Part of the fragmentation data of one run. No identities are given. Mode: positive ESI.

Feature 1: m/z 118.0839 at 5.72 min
118.0854:100 76.0260:11 76.9282:6 98.9747:5

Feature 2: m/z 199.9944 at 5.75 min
185.0445:100 194.0512:79 199.9967:58 197.0577:41 148.0850:38 176.0105:35 176.9748:27 176.0413:24 198.0651:20 132.0280:18 157.0876:17 158.9561:17 164.0762:16 177.0454:15 188.1009:15 93.0726:14 185.2290:14 85.0618:14 134.0858:14 195.9883:14 124.1089:14 174.0881:14 165.0828:13 182.0720:13 115.0578:12 143.0823:12 116.9760:12 162.1314:12 170.0116:12 190.1168:12 159.0329:11 159.1173:11 157.9887:10 169.0503:10 178.9796:10

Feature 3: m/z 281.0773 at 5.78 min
281.0770:100 255.1879:1

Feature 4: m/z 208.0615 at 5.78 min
185.0462:100 194.0502:75 208.0581:31 167.0350:10 176.0401:9 199.0590:9 169.0301:7 170.0207:7 171.0415:7 84.9589:6 200.0429:5 129.0711:5 126.0132:5 184.9686:4 200.8117:4 147.0203:4 179.0710:4 128.9781:4 88.9896:4 143.0869:4 194.1010:4 202.0695:4 144.0556:4 144.0889:4 162.0253:3 205.0626:3 158.0287:3 187.0411:3

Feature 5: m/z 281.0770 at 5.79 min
281.0771:100 189.0470:1

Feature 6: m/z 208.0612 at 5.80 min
185.0454:100 194.0500:65 208.0608:64 199.0555:21 200.0480:13 146.0331:10 186.0487:9 176.0344:9 139.0249:8 160.1649:7 188.0995:6 183.0781:6 197.0513:6 194.1741:6 162.0038:6 156.0316:6 165.1177:6 152.0126:6 183.0477:5 144.1600:5 153.0696:5 185.1167:5 84.9541:5 154.0730:4 198.0602:4 147.0149:4 151.8379:4 159.0743:4

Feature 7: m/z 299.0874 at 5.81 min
281.0828:100 296.0828:73 299.0883:73 227.0706:65 229.0469:52 290.0641:51 280.0823:48 297.0917:48 291.2250:42 288.0877:39 201.0518:38 259.0890:38 289.0653:36 141.0667:34 250.0351:34 287.0757:34 172.0538:33 274.0434:33 273.3427:32 157.0337:31 175.0383:31 281.3008:30 262.0451:29 275.0424:29 297.0633:29 241.0837:27 275.0876:27 296.0161:27 296.8547:27 276.0539:26 283.1254:26 268.1190:25 281.1479:25 286.1393:24 169.0691:23 284.0380:23

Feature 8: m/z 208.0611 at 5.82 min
185.0454:100 208.0614:76 194.0500:73 176.0415:15 199.0552:15 200.0445:13 197.0621:11 134.0084:9 141.0660:9 156.0271:8 185.1898:8 160.0331:7 142.8866:7 202.9761:7 176.9646:6 201.0154:6 157.0598:6 127.0582:6 186.0022:5 174.9056:5 186.9513:5 206.0596:5 143.0864:4 167.0506:4 135.1093:4 195.0445:4 173.9965:4 184.9667:4 162.0039:4 167.0355:4

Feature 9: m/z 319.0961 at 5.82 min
305.0848:100 281.0771:22 296.0791:15 219.1733:12 259.0959:11 317.0970:6 299.0856:5 290.0596:5 306.0863:4 159.1149:4 289.0697:4 308.0940:3

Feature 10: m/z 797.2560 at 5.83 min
281.0762:100 299.0865:26 539.1663:22 282.0821:12 540.1732:8 300.0928:5 322.1035:5

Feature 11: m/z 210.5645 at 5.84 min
185.0453:100 194.0493:54 197.0553:39 208.0621:37 170.0222:9 200.0530:8 167.0382:7 162.0070:7 158.0264:7 161.0165:7 155.0382:6 206.0619:6 181.0626:5 186.9632:5 143.0811:5 176.1673:5 159.0292:5 178.0201:5 163.0521:4 186.0462:4 189.9815:4 132.0134:4 199.0534:4 208.0297:4 135.0210:4 176.0337:4 93.0669:4 130.0066:4 85.0604:3 88.9917:3 160.0256:3 162.0468:3 187.0364:3

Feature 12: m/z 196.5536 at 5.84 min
193.0543:100 179.0455:71 161.0343:64 170.0384:57 185.0411:52 174.9718:46 182.0446:35 156.9625:29 158.0046:29 194.0479:29 147.0346:28 184.0975:20 171.0836:19 173.0435:19 149.0567:18 188.9106:17 137.1027:16 170.0088:15 126.0354:14 155.0825:14 175.9748:14 143.0840:13 136.0482:12 152.9737:12 173.0840:12 179.9905:11

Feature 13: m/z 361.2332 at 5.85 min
361.2338:100 219.1746:19 337.0057:17 298.1308:16 259.0973:16 339.0837:16 245.0789:16 203.0672:14 295.1276:14 84.9589:13 269.9187:12 295.0896:12 340.1079:12 223.0946:12 322.1034:11 347.1344:11 217.0737:11 353.0254:11 229.0428:10 313.1757:10 321.0693:10 329.0271:10 341.1762:10 239.1422:10 252.0798:10 338.9097:10 353.2249:10 355.0189:10 95.0472:10 259.0740:10 299.9137:10 321.3879:10 340.0258:10 169.0958:9 230.0419:9 191.1828:9

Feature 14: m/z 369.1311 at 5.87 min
369.1319:100 203.0670:25 285.0775:22 267.0547:17 367.1887:12 339.3977:11 330.8660:10 338.1019:9 349.0653:9 338.8910:8 155.0540:8 229.0869:8 366.0521:8 233.1118:8 245.0387:7 168.0569:7 312.0801:7 181.0615:7 364.1070:7 367.1194:7 151.0997:7 177.1603:7 337.9363:7 179.0365:6 328.1158:6 358.9869:6 125.0572:6 157.0969:6 239.9514:6 284.8346:6 305.0841:6 311.0137:6 350.8680:6 362.0053:6 299.1201:6 307.0895:6

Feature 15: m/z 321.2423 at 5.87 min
219.1753:100 281.0778:76 201.1604:31 135.1184:14 299.0891:14 117.0677:13 257.3158:11 85.0647:10 242.9382:9 289.8781:9 281.0435:9 160.1144:8 147.1134:8 242.0474:8 281.3196:8 291.0472:8 166.0437:8 146.1034:7 241.0761:7 319.1812:7 145.1020:7 195.0501:7 204.0673:7 230.0580:7 282.0130:7 284.0533:7 289.1562:7 293.9977:7 121.1009:6 175.1427:6 290.8944:6 298.0898:6 299.8828:6 191.1762:6 198.9518:6 219.0564:6

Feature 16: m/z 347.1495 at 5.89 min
245.0798:100 329.1349:81 227.0684:52 175.0396:17 330.1380:13 85.0585:12 228.0751:12 347.1502:12 191.0314:11 217.0832:10 203.0667:8 246.0840:8 325.1054:7 274.0803:5 273.1668:5 321.0599:5 244.9798:4 345.1605:4 157.0655:4 206.1315:4 131.0442:4 302.1631:4 340.0247:4 171.0783:4 284.9582:4 245.0126:4 285.0411:4 187.0097:3 291.0821:3 327.1551:3 128.0644:3 229.0681:3 299.1293:3 309.2286:3 323.0020:3 344.1460:3

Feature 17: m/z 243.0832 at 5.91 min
175.0377:100 169.0569:31 213.0842:30 200.9654:27 147.0436:24 128.0513:22 241.0586:22 211.0651:20 119.0850:20 173.0625:20 155.0459:19 217.0826:19 97.9744:18 184.0823:18 97.9869:18 203.0681:18 115.9899:17 215.0644:17 107.9764:16 136.0264:16 131.9729:15 162.0034:15 213.0500:15 219.0564:15 220.1752:15 145.0570:14 216.0313:14 232.0806:14 184.9547:14 236.9197:14 227.0720:13 171.0287:11

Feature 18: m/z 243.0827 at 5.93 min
175.0391:100 227.0688:59 232.0753:33 188.0723:26 199.0714:23 233.9405:19 131.0494:19 187.0397:18 97.9771:17 177.9845:17 139.0049:17 159.0478:17 189.0428:17 215.0700:17 128.0645:15 231.7984:15 241.0750:15 233.0775:15 226.0986:14 76.9320:13 201.0561:13 202.0694:13 203.1772:12 218.0891:12 228.0684:11 199.0379:10 229.0333:8 189.1562:7

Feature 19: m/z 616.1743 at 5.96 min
616.1747:100 557.1610:32 558.1660:19 498.1502:18 614.1821:7 497.1357:6 499.1468:5 496.1470:4 558.0815:3 221.0704:3 559.1696:3 600.4260:2 483.1336:2 556.1583:2 561.5280:2 555.1561:2 417.8278:2 450.5123:2 500.1874:2 527.3376:2 173.0571:2 305.0633:2 242.0412:2 546.4636:2 573.1551:2 301.1176:2 557.0704:2 149.1093:1 573.2980:1 504.2646:1 597.4759:1 199.0778:1 260.1071:1 298.1686:1 361.2359:1 386.6938:1

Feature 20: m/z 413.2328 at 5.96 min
297.1814:100 269.1856:38 133.1009:28 388.8897:24 390.8860:22 367.2214:21 370.8772:20 201.1255:20 371.8754:18 377.2028:17 274.8953:16 181.1048:13 281.1725:13 314.8487:13 298.1908:13 268.1436:12 395.2305:12 90.0603:11 241.1522:11 175.1435:11 296.1502:11 307.2109:11 182.0548:11 218.0005:11 322.8844:11 368.8017:11 413.2272:11 270.1964:10 275.1368:10 233.8986:9 333.8699:9 93.0694:9 133.0644:9 137.0573:9 251.1856:9 254.1572:9

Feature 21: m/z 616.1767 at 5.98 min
616.1765:100 557.1602:39 498.1451:17 558.1659:12 499.1452:8 614.1686:4 498.0848:3 594.7374:2 560.1683:2 497.1400:2 283.9314:2 614.0494:2 559.1609:2 391.9071:2 273.0988:2 591.3275:2 503.1550:2 530.3661:2 577.5242:2 495.6965:2 509.3008:2 229.0903:1 575.3095:1 136.0103:1 430.8339:1 458.9584:1 487.2264:1 503.0061:1 512.4172:1 147.1164:1 279.1520:1 314.0349:1 373.1552:1 466.3224:1 556.1793:1 576.1672:1

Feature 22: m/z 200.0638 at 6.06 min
177.0483:100 186.0545:86 176.9797:36 159.0386:28 168.0440:19 158.0054:17 115.0549:13 125.0040:13 173.1300:13 175.9715:13 175.9914:11 143.0820:11 188.7755:11 152.1619:10 117.0673:10 146.1237:10 187.0847:10 150.0335:9 148.0831:9 161.0108:9 132.0169:9 174.0604:9 194.9842:9 134.0060:8 140.9579:8 114.9654:8 111.0394:8 157.0571:8 145.0612:7 103.0521:7 181.0638:7 141.0271:7 150.0019:6 177.9802:6 194.0507:6

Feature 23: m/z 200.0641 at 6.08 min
177.0484:100 168.0418:58 186.0547:38 159.0392:28 175.9697:15 185.0440:15 197.0551:11 132.0892:9 171.0331:9 167.0387:8 194.9902:8 191.0586:7 176.0407:6 186.0299:6 96.0244:6 158.9713:6 115.0695:6 143.0647:6 150.0330:5 193.9554:5 108.0330:5 115.0547:5 114.9705:5 132.0149:5 176.9800:5 128.9482:5 145.0647:5 189.1090:5 134.0558:4 198.0556:4 181.0688:4 181.9935:4 183.0830:4 195.9864:4

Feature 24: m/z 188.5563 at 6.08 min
131.0486:100 177.0500:58 159.0436:45 183.0734:36 187.0428:21 143.0490:21 176.0610:19 162.0438:18 168.0475:18 166.9750:17 161.1287:16 159.0168:14 185.1146:13 136.1205:12 105.0407:10 131.9749:9

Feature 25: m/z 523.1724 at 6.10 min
265.0820:100 281.0772:17 266.0857:15 299.0883:5 399.1172:3 282.0816:3

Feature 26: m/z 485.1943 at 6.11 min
243.0995:100 189.0534:23 259.0963:21 244.1027:17 485.1942:8 201.0529:7 260.0990:4 131.0471:3

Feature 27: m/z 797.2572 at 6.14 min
281.0769:100 539.1654:50 299.0872:29 282.0812:14 540.1709:13 536.1591:9 536.6603:5 300.0921:5 541.1746:3

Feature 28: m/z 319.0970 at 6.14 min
305.0848:100 296.0793:81 281.0772:43 259.0931:41 287.0736:24 278.0702:16 260.0978:8 243.0645:7 299.0857:7 229.0524:6 210.0661:6 306.0874:6 317.0923:5 288.0890:5 217.0472:5 308.0960:5 315.0480:5 206.0527:5 272.0347:4 226.0651:4 251.0424:4 241.0777:4 215.0674:4 244.0679:3 167.0352:3 171.0782:3 213.0865:3 275.0657:3 296.2500:3

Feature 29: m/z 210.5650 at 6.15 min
176.0402:100 185.0451:73 208.0622:37 194.0508:21 199.0547:19 197.0567:18 206.0659:10 205.0513:10 167.0389:9 181.0609:7 188.0481:6 144.0321:6 176.9797:5 185.2397:5 171.0795:5 144.9842:4 128.0642:4 185.9715:4 185.0150:4 115.0562:4 138.9642:4 133.0295:4 154.0464:4 185.2220:4 198.0788:4 130.0358:3 204.9743:3 151.0539:3 179.0412:3 186.0453:3 161.0140:3 178.0000:3 186.9672:3 188.8728:3

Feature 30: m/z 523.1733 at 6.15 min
265.0813:100 281.0827:19 296.0801:16 425.1147:7 266.0861:7 498.4984:6 261.1017:6 305.0809:6 259.0920:5 260.0976:5 300.0901:5 521.1601:5 201.1276:4 272.0575:4 306.1138:4 262.2669:4 263.0592:4 282.0847:4 468.1223:4 244.0674:4 262.9945:4 299.0847:4 267.0898:3 240.9751:3 401.1089:3 403.8264:3 290.0595:3 438.8932:3 339.3785:3 395.1555:3 455.8507:3 465.0227:3 155.0875:3 257.1683:3 278.0671:3

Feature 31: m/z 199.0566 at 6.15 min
185.0443:100 174.9720:98 176.0413:93 167.0333:63 176.9720:47 192.9790:39 194.0514:29 194.9890:27 176.2202:23 156.9702:18 148.0482:16 174.0883:16 180.9323:15 177.0541:14 177.0285:13 103.0063:13 157.9617:13 181.9834:12 186.0495:12 141.0713:11 156.0024:11 159.0818:11 188.0567:11 176.0003:10 197.0564:10 147.0229:10 162.0431:9 159.0417:9 185.1869:9 146.0353:8 175.9710:8 180.8614:8 192.8783:7

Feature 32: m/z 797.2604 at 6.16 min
281.0782:100 539.1666:40 299.0924:29 282.0798:14 540.1743:9 281.0448:8 322.1091:4 487.7071:4 605.5126:4 746.5547:3 571.0085:3 535.3073:3 736.1707:3

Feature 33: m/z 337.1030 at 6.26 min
337.1036:100 235.1767:17 312.9296:12 303.0613:12 238.0610:11 306.8956:9 175.1487:9 313.8831:8 314.9255:8 84.9622:8 191.0599:8 195.0724:8 175.1082:7 105.0679:6 219.1718:6 307.3701:6 229.0797:6 300.9171:6 307.9777:6 178.8844:6 261.0468:6 316.9985:6 303.2844:5 320.2664:5 157.0964:5 295.9166:5 218.1617:5 297.9609:5 230.0839:4 268.8827:4 296.9184:4 313.9229:4 207.0603:3 179.1033:3 299.0711:3

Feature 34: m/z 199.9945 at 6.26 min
176.9766:100 176.0245:23 185.0464:23 106.9901:21 189.0728:18 189.0413:16 194.9977:14 181.9841:13 197.0601:13 158.0011:11 175.9700:11 116.9741:11 157.0669:10 186.0536:10 158.9599:9 177.9552:9 172.0548:9 103.9425:8 144.0776:8 183.0223:8 149.0545:5

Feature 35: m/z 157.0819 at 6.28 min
157.0829:100 124.9947:18 128.9492:14 86.9541:13 115.9507:12 135.9635:11 153.9522:10 97.0094:9 128.1023:9 138.9739:9

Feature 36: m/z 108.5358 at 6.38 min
87.0028:100 96.0074:67 91.0235:25 95.9905:25

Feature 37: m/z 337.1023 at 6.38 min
337.1040:100 335.2209:13 305.2328:11 119.0854:10 145.1038:9 161.1368:9 330.9159:8 290.8764:7 137.0589:7 317.2531:7 316.0679:7 117.0675:6 128.9310:6 179.1402:6 326.9218:6 190.1436:6 113.0617:6 294.0796:5 301.1993:5 272.8922:5 312.9354:5 149.0932:5 216.8928:5 288.9082:5 319.2520:5 89.0606:5 191.1460:5 250.1197:5 269.9276:5 334.9270:5 335.1933:5 215.1344:4 289.2020:4 315.8562:4 159.1124:4 219.1773:4

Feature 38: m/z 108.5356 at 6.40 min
96.0067:100 87.0046:51 105.0117:51

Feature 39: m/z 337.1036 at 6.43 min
337.1020:100 220.0613:14 201.1606:13 198.9719:13 212.9182:12 307.0802:11 201.0079:10 303.3732:10 130.0754:10 304.0680:10 121.0613:10 335.0927:10 281.0410:9 299.9130:9 303.0354:9 157.0981:8 117.0652:7 201.0400:7 315.0894:7 145.0966:7 276.8062:7 306.2681:7 215.1303:7 244.0689:7 279.1535:7 294.9235:6 308.8919:6 131.0805:5 163.1512:5 330.9232:5 312.9126:4

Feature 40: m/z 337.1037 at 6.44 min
337.1015:100 290.8905:21 233.8975:13 262.9608:12 248.9435:12 253.2445:12 130.0129:11 257.0283:11 121.0259:10 218.1960:10 206.2008:10 226.0415:9 228.0758:9 249.9110:9 320.8826:9 201.9928:9 319.2245:9 275.2318:9 202.0684:8 202.1398:8 244.1051:8 276.9056:8 229.0829:8 308.8333:8 175.0745:7 273.0724:7 294.9084:7 276.8833:7 276.9304:7 111.0806:7 139.1125:7 255.0304:7 260.0508:7 293.0119:7 312.9246:7 287.9793:6

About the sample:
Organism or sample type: Citrus sinensis
MS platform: maXis 4G
Preparation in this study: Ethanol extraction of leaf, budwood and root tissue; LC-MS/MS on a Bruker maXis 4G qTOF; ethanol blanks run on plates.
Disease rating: 3
Strain: Parson Brown scion
Extract: ethanol
Material: Budwood
Setting: orchard grove
Genotype: rootstock Sour Orange
Health: Sick
Dataset: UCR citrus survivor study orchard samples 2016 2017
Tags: citrus, HLB, greening, leaf, orange, orchard
